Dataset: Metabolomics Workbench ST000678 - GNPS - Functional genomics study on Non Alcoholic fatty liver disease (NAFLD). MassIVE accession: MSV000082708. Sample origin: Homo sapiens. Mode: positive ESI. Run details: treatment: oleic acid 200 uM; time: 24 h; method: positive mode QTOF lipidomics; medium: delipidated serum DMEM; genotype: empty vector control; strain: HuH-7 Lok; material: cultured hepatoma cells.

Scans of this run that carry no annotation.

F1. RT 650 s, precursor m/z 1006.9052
strong (>30%): 629.5474 655.5643 681.5790 683.5952 707.5937 989.8492
medium (5-30%): 339.2886 603.5297 627.5265 631.5631 657.5813 679.5598 709.6153 971.8419

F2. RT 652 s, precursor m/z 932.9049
strong (>30%): 604.5361 605.5402 606.5518 607.5545 630.5517 631.5594 632.5662 633.5699 915.8260
medium (5-30%): 578.5195 603.5325 629.5480 658.5838 659.5878

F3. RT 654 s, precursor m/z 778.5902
strong (>30%): 778.5956
medium (5-30%): 116.1439 221.0484 473.3286 743.6077 743.6502
weak (<5%): 184.0679 321.1964 369.3482 369.3604 725.6053 731.5998 761.6237 761.6412

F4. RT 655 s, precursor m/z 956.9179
strong (>30%): 603.5338 605.5482 629.5485 631.5642 655.5640 657.5793 659.5974 683.5967 939.8356
medium (5-30%): 317.2846 577.5186 601.5190 685.6143 921.8264

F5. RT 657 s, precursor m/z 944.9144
strong (>30%): 603.5327 617.5479 619.5637 631.5631 645.5779
medium (5-30%): 589.5171 591.5333 629.5480 643.5629 657.5793 659.5946 671.5949 673.6113 927.8337

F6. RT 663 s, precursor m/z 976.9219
strong (>30%): 976.9141
medium (5-30%): 88.1131
weak (<5%): 59.0624 603.5350 634.5842 677.5610 694.5952 973.7862

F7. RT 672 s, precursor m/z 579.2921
strong (>30%): 301.1399
medium (5-30%): 579.2907

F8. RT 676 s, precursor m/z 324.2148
strong (>30%): 149.0243 324.2126
medium (5-30%): 86.0977 205.0924 223.1034 223.1102 241.1239 279.1475 279.1602 282.1730 282.1873
weak (<5%): 88.1117 181.0693

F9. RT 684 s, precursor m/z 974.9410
strong (>30%): 603.5320 675.6242 701.6407
medium (5-30%): 563.5009 575.5012 577.5162 589.5167 591.5317 661.6089 687.6256 689.6414 703.6560 715.6553 957.8804

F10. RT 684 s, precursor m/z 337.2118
strong (>30%): 59.0635 337.2132
weak (<5%): 59.0846 236.1359 254.1386

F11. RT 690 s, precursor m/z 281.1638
strong (>30%): 149.0227 150.0260 151.0281
medium (5-30%): 206.0893 207.0895 281.1650
weak (<5%): 121.0268 122.0317 123.0331 205.0860

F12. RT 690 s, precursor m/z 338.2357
strong (>30%): 59.0622 60.0829 338.2357
medium (5-30%): 60.0678 88.1161 121.1032 149.0206 255.1418 278.2150 279.1563 296.1540 296.2141 321.1295
weak (<5%): 296.1754

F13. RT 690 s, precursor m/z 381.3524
strong (>30%): 102.1282 103.1315
medium (5-30%): 381.3516
weak (<5%): 60.0836 299.2704

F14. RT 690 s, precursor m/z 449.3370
strong (>30%): 59.0633 449.3417
weak (<5%): 88.1086 171.1447 366.2059

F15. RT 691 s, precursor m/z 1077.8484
strong (>30%): 1019.8939 1077.8569
medium (5-30%): 995.8831
weak (<5%): 1033.8616

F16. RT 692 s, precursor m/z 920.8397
strong (>30%): 621.5596 649.5927 920.8409
medium (5-30%): 369.3485 623.5762
weak (<5%): 367.3347

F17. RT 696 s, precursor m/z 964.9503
strong (>30%): 550.4894 551.4921 578.5198 579.5248 663.6211 664.6300 665.6328 690.6465 691.6502 692.6607 693.6653
medium (5-30%): 549.4863 577.5149 719.6803

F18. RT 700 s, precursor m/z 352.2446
strong (>30%): 74.0983 352.2479
weak (<5%): 149.0220 335.2245

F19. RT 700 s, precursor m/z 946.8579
strong (>30%): 647.6302 946.8704
medium (5-30%): 365.3203 369.3497 604.5361 605.5427 623.5751 647.5728 673.6465 929.8837
weak (<5%): 577.5208 603.5298 619.5609 649.5941

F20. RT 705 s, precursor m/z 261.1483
strong (>30%): 98.9775 159.0282
medium (5-30%): 99.9798 140.0003 160.0010 160.9889 201.0062
weak (<5%): 55.0600

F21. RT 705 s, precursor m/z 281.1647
strong (>30%): 149.0232 150.0264 151.0284
medium (5-30%): 206.0892 207.0915 281.1651
weak (<5%): 121.0287 122.0319 123.0346 205.0865

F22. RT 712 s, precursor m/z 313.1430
strong (>30%): 91.0560 149.0221 205.0861 313.1404
medium (5-30%): 239.0815
weak (<5%): 69.0707 88.1127 170.1217 222.1244 245.2290 253.2077 269.0271 296.1624 296.2207

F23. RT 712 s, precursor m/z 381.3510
strong (>30%): 102.1280 103.1312 381.3525
medium (5-30%): 299.2778
weak (<5%): 60.0829 121.1028 149.1348 191.1765 201.1598 203.1800 229.1910 257.2370 311.2760

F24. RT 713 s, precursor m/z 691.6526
strong (>30%): 301.1392 413.2652 691.6579

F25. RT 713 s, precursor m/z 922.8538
strong (>30%): 623.5734 649.5876 922.8527
medium (5-30%): 621.5570
weak (<5%): 367.3365 369.3518

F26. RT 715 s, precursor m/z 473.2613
strong (>30%): 413.2634 473.2613
medium (5-30%): 59.0638 88.1135
weak (<5%): 102.1253 248.9837 378.9218

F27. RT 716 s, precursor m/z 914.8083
strong (>30%): 914.8149
medium (5-30%): 577.5176 591.5461 603.5358 615.5251 629.5540
weak (<5%): 589.5029 589.5255 591.6003 617.5385 617.5561 627.5240 641.5419 897.7604

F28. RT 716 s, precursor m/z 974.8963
strong (>30%): 675.6003 974.8894
medium (5-30%): 369.3484 623.5750 647.5773 649.5853
weak (<5%): 367.3378 604.5251 621.5840 651.5988 651.6311 701.6240 701.6575 703.6609

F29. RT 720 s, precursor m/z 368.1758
strong (>30%): 88.1127 89.1163
medium (5-30%): 90.1213 323.3113
weak (<5%): 107.0865 149.1354 258.2238 285.1591 333.2780 351.2422

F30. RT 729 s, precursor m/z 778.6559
strong (>30%): 369.3518 743.6179
medium (5-30%): 221.0438 367.3310 473.3297 761.7148
weak (<5%): 116.1451 147.1158 259.2437 461.3004 701.5873 713.5750 725.6119 761.6188

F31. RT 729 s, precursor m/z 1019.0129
strong (>30%): 605.5479 717.6725 719.6881 745.7047
medium (5-30%): 577.5167 633.5787 689.6422 691.6562
weak (<5%): 661.6097 663.6248 1001.9414 1015.7103

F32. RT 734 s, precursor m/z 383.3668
strong (>30%): 301.1413 383.3648
medium (5-30%): 301.2885 313.2888
weak (<5%): 95.0863 149.1328 161.1339 175.1469 189.1620 217.1950 229.1953 259.2425 271.2418 287.2729

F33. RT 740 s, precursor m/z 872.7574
strong (>30%): 872.7650
medium (5-30%): 573.4868 575.5020 601.5179 603.5327
weak (<5%): 339.2881 547.4688 549.4875 577.5178 599.5092 627.5381 687.6322 855.7375 869.9680
